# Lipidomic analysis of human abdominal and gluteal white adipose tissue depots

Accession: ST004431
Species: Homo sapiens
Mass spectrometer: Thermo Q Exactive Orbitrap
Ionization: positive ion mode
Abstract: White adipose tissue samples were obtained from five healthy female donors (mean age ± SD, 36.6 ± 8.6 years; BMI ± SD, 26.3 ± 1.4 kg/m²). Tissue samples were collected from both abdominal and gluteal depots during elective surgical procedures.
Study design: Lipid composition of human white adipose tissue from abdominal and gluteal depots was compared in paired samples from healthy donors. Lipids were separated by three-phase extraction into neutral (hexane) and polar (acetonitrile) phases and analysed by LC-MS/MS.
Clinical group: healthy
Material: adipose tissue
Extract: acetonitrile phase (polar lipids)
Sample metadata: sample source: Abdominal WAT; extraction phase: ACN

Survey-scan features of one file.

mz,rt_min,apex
546.9160,26.37,4.7e4
353.2310,26.37,4.7e4
456.3184,26.42,4.5e4
294.2413,26.46,7.0e4
319.2255,26.46,5.8e4
820.7802,26.46,5.7e4
358.3688,26.46,4.9e4
344.2997,26.46,4.6e4
464.9127,26.51,5.8e4
402.3587,26.51,4.8e4
862.7523,26.55,6.1e4
660.2931,26.55,4.3e4
740.7666,26.60,5.6e4
601.5245,26.60,5.5e4
415.1068,26.60,5.4e4
891.7859,26.60,4.9e4
363.1725,26.64,7.1e4
585.4781,26.64,6.3e4
341.2331,26.68,5.8e4
436.8595,26.73,4.9e4
298.2464,26.73,4.9e4
307.1907,26.77,5.8e4
325.2380,26.77,4.2e4
593.5997,26.82,6.7e4
566.5719,26.86,6.2e4
810.7197,26.86,6.0e4
338.3426,26.86,5.1e4
726.6256,26.86,5.1e4
626.5379,26.86,4.6e4
548.3478,26.91,4.6e4
648.4641,26.95,8.6e4
774.2753,26.95,6.4e4
613.1846,26.95,6.1e4
837.7386,26.95,5.1e4
874.7887,26.95,4.0e4
555.7913,26.99,6.4e4
862.7523,26.99,5.5e4
267.2325,26.99,4.7e4
356.2898,26.99,4.6e4
550.4170,26.99,3.9e4
